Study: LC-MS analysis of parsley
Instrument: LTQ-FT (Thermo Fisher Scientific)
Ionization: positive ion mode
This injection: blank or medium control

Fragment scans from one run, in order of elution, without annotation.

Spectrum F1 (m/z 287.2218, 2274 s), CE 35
strong (>30%): 245.9261 269.2704
medium (5-30%): 124.1097 157.0055 171.0774 174.9819 183.1793 187.1214 189.0677 190.0704 193.1556 209.0399 222.9611 225.0090 227.0779 239.1151 242.1374 244.2537 251.1716 258.1342 260.0411 263.7635 271.1965
weak (<5%): 125.1246 127.1455 191.0379 196.9530 270.2265

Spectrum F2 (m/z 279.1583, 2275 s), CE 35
strong (>30%): 148.8755 166.9799 204.8492
medium (5-30%): 201.1562 237.8909 243.2756 250.9039 256.0125 261.1877
weak (<5%): 110.9368 179.1518 221.2189 226.9520 236.9907

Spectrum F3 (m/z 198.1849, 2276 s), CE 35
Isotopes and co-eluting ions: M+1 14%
strong (>30%): 80.9687 83.0687 93.0483 95.0380 96.8978 100.1383 107.1114 111.0709 114.0146 121.1119 128.1497 157.0343 180.0507
medium (5-30%): 66.9323 72.0181 78.9888 84.8771 86.0470 99.0633 108.8973 110.0888 124.0822 125.1639 135.0138 139.0763 141.9785 163.1896 181.0777

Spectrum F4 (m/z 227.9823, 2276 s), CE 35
strong (>30%): 186.9936

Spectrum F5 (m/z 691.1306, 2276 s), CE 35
strong (>30%): 485.4689 547.2214 599.1313 672.7967 674.6383 679.3141
medium (5-30%): 461.8646 471.1135 540.0082 555.4929 577.4883 625.3677 638.3145 648.3642 654.1205 654.8851 663.9518 666.2886 675.2997 682.2919

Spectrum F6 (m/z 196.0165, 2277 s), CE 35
strong (>30%): 138.0544 154.9432
medium (5-30%): 139.0930 150.9892 151.9264 178.0008
weak (<5%): 134.0537

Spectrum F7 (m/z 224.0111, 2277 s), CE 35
strong (>30%): 182.8530
medium (5-30%): 151.9232 153.1038 200.7949 206.2640 207.1218
weak (<5%): 165.0014 196.1166 205.0277 207.7826

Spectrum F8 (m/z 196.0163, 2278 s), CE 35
strong (>30%): 138.1103 154.9893
medium (5-30%): 88.9415 133.0804 139.1102 151.1254 178.0186
weak (<5%): 161.2047 163.0209

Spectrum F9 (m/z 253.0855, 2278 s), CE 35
strong (>30%): 151.0391 225.2328 235.1084
medium (5-30%): 98.9393 109.1412 147.0870 169.1398 175.0379 176.9410 182.2046 194.9753 197.2188 207.1128 208.1579 211.0898 212.0480 217.2057 235.9443 238.0751 239.1954 240.7851
weak (<5%): 84.0780 161.1725 166.1959 184.9724 189.2354 228.9469 229.9204

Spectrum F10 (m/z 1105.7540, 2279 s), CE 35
strong (>30%): 1077.4111
medium (5-30%): 1087.4246

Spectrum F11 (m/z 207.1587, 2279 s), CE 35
strong (>30%): 132.9707 145.0468 151.0718
medium (5-30%): 89.0019 165.8941 189.0709
weak (<5%): 161.1828

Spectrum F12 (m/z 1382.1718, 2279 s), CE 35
strong (>30%): 1338.1852

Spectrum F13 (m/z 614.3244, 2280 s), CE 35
strong (>30%): 596.1691
medium (5-30%): 271.1202 469.4176 509.1124 540.2328 543.5136 550.3878 552.8953 568.0329 571.9268 572.7166 576.1772 577.6041 584.7816 596.8394

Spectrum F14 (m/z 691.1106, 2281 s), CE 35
strong (>30%): 652.8422 654.6984 673.1147
medium (5-30%): 234.0770 365.2187 529.2194 537.3344 562.4261 566.1226 579.0948 619.5243 629.1496 636.4011 645.0956 649.7602 665.8885 673.9412

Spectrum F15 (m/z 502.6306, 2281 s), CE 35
strong (>30%): 273.1031 373.2371 452.3007 455.1390 458.1728 484.0764 485.0058
medium (5-30%): 311.1926 359.1592 383.2928 421.3862 428.2909 439.2206 455.8650 457.3338 487.7915

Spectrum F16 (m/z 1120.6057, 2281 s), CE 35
strong (>30%): 542.0368 746.0548 767.4583 890.0300 1098.4851 1103.2181
medium (5-30%): 1102.3943

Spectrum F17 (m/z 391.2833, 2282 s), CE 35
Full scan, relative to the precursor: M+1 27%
strong (>30%): 148.9559 150.1239
medium (5-30%): 167.0370 260.8152 279.0260 279.8345 302.9207 329.2964 349.0012 350.9972 372.2314 373.8573
weak (<5%): 167.9501 288.0616 311.1379 335.3897 346.0798 361.8363 363.8703

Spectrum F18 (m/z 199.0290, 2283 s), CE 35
strong (>30%): 157.8788
medium (5-30%): 68.9505 78.9379 80.9920 83.0633 93.0096 94.9989 96.9912 100.0207 106.9771 111.0912 114.1037 121.1059 128.0534
weak (<5%): 67.0254 71.9466 86.0311 125.1062 163.1742 180.1927 181.0658

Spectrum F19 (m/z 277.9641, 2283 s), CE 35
strong (>30%): 235.2159 236.8884
medium (5-30%): 149.0706 231.2168 232.0165 236.2336 260.2038
weak (<5%): 175.1913 203.1207 215.0535

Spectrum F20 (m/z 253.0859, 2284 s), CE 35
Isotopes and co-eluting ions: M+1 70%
strong (>30%): 151.0105 177.0681 196.8812 207.2531 235.1936
medium (5-30%): 121.1189 135.8649 146.9337 151.9519 155.1677 159.0667 162.9062 166.9692 168.9961 175.0081 179.0443 181.9430 187.0102 194.9262 208.0428 210.7864 212.0213 230.0083 236.2402 237.0804 238.1493 240.8944
weak (<5%): 172.9759

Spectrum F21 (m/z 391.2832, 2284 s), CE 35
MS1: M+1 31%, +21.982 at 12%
strong (>30%): 149.0681 149.9523
medium (5-30%): 166.8763 260.8290 261.8037 278.7551 280.0930 346.0645 373.2693 375.1086
weak (<5%): 113.9513 120.9082 351.2027 356.9235 364.8839 366.6958 368.9427

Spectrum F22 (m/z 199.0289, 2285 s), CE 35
strong (>30%): 157.9247
medium (5-30%): 68.8839 80.9750 83.0001 86.0855 93.0542 95.0672 97.0772 100.0905 106.9533 111.0879 114.1513 120.9944
weak (<5%): 71.0385 72.0748 78.9111 95.9933 128.1310 139.1062 156.0889 180.2270 181.1192

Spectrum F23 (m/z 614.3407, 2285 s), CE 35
strong (>30%): 568.3707 596.0604
medium (5-30%): 347.3812 396.8564 435.9124 515.5354 565.5818 571.1113 573.5251 583.5624 588.8333 590.8286 595.0086 597.2905 600.1109
weak (<5%): 230.8728

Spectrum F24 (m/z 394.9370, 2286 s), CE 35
strong (>30%): 339.0320 353.8841 376.4635 377.3608
medium (5-30%): 132.9720 150.0976 205.0364 217.9509 252.1374 261.7586 262.8248 278.1282 283.2885 292.9697 295.0543 307.0399 336.9740 340.9285 352.1471 353.0030 360.3487 371.9698
weak (<5%): 144.1032 287.2818 314.3672 315.0702 325.3411

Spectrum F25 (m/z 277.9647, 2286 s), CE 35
strong (>30%): 235.2121 236.2466 237.0940 259.9690
medium (5-30%): 121.0554 123.0268 217.1332 221.0471 259.0307 265.9178
weak (<5%): 146.9892 175.1778 177.0619 193.1493 195.0624 206.0917 216.1469 231.2125

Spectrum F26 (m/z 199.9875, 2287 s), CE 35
strong (>30%): 158.8724

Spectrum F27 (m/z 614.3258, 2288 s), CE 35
strong (>30%): 366.2111 418.2933 519.9199 546.3731 568.2181 569.0521 575.8936 595.9833 597.0269 598.7687 605.1284
medium (5-30%): 283.2349 355.0579 409.1165 454.1255 502.5380 524.1606 535.5526 571.1400 572.0838 572.9100 578.0934 579.3974 585.5294 587.9855 591.6295 604.3229 606.3782

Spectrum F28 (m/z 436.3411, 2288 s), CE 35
strong (>30%): 391.0231
medium (5-30%): 149.0089 417.9222 418.8916
weak (<5%): 385.7121

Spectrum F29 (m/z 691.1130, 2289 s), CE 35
strong (>30%): 601.5406 614.3914 617.2484 672.8869 674.0733 680.5396
medium (5-30%): 197.9655 412.9774 471.1852 602.9873 631.7372 645.0246 656.4888 661.5463 663.1856 672.2582 674.9863 675.7130
weak (<5%): 345.2537

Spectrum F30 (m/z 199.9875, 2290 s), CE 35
strong (>30%): 158.8512

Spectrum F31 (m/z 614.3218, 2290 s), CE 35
strong (>30%): 243.0253 308.9253 386.2996 464.1735 507.7736 524.6728 531.7982 568.1519 583.9134 596.0027 596.9115 605.3232
medium (5-30%): 465.3339 471.4947 508.3830 525.9952 546.9325 572.9039 584.9094 586.8975

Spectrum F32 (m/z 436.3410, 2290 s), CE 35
strong (>30%): 391.0265
medium (5-30%): 418.8591
weak (<5%): 392.9957 417.9904

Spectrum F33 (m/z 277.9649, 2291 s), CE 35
strong (>30%): 235.2081 237.0581
medium (5-30%): 218.0912 221.0458 250.2808 260.0708
weak (<5%): 135.0537 174.9794 221.7951 231.1217 248.1884

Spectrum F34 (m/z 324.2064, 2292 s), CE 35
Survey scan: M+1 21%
strong (>30%): 268.1317
weak (<5%): 212.1774

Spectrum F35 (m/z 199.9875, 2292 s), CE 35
strong (>30%): 158.8660

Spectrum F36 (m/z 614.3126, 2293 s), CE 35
strong (>30%): 321.1069 567.7205 596.0599 605.4999
medium (5-30%): 492.4544 496.1213 503.2748 508.9908 568.7630 578.3889 586.4571 587.0701 596.9877 599.7932
weak (<5%): 463.0562

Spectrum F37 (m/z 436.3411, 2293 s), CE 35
strong (>30%): 390.4377 391.1696
medium (5-30%): 149.1402 394.9110
weak (<5%): 399.8153 417.8431 418.9081

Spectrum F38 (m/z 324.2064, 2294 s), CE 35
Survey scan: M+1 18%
strong (>30%): 268.1806

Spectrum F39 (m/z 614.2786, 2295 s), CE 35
strong (>30%): 544.6931 567.7643 595.9658 604.6295
medium (5-30%): 222.1748 386.0228 405.4667 451.9050 460.0889 464.4105 495.4552 515.2248 519.1017 553.1241 556.6429 558.6987 569.2820 571.8790 583.6682 585.1669 597.0103
weak (<5%): 291.0180 525.3998 590.6461

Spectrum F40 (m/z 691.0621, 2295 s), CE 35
strong (>30%): 672.2928 673.0356
medium (5-30%): 516.8434 525.7765 548.9217 580.9588 606.6855 612.1331 621.6310 631.5241 645.0972 649.9509 673.8004 675.7506 680.8965

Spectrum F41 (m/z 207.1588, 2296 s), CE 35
strong (>30%): 89.0278 133.0545 150.9803
medium (5-30%): 145.0121 165.8419 189.0292
weak (<5%): 161.0096 164.9062 192.2141

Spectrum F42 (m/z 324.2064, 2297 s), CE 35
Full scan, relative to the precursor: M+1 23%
strong (>30%): 268.1600
weak (<5%): 212.0366

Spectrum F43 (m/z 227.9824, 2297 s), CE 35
strong (>30%): 186.8967
medium (5-30%): 167.1624
weak (<5%): 168.1096

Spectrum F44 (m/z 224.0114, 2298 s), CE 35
strong (>30%): 182.9062
medium (5-30%): 152.0326 153.0874 200.8596 206.1355 207.1663 208.1294

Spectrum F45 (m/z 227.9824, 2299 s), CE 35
strong (>30%): 186.9294
weak (<5%): 167.1019 168.1027

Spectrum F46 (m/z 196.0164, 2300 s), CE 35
strong (>30%): 138.0486 155.0074
medium (5-30%): 133.0321 139.0748 150.9715 178.1008
weak (<5%): 151.9740 163.0786 177.1437

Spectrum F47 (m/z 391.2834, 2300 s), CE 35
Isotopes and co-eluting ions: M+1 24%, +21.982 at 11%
strong (>30%): 148.9923 150.0412 166.9387 374.8474
medium (5-30%): 167.9753 227.2712 279.1046 280.1675 329.2310 334.2057 350.7881 351.8920 357.2084 361.3820 370.3228 374.0492
weak (<5%): 113.0745 153.0384 262.3280 303.0258 310.1126 316.0435 337.7796 365.0564

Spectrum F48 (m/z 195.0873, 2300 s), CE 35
strong (>30%): 138.0470
medium (5-30%): 88.9688 133.0307 151.1809 177.0015
weak (<5%): 153.9434

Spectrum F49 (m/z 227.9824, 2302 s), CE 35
strong (>30%): 186.9406
weak (<5%): 167.0155 168.1168

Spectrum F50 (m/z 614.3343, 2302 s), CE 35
strong (>30%): 458.7659 499.3705 532.7431 560.3074 589.7086 595.9922 599.9976 600.8422
medium (5-30%): 440.3573 471.9507 496.5674 515.0727 529.1880 541.9865 567.5706 569.8887 571.7200 595.2925 597.4634
weak (<5%): 578.0282

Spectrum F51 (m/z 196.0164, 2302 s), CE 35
strong (>30%): 138.0065 154.9112
medium (5-30%): 88.9541 138.9264 151.9871 178.1787
weak (<5%): 133.0884 134.0006 151.0207 177.2110
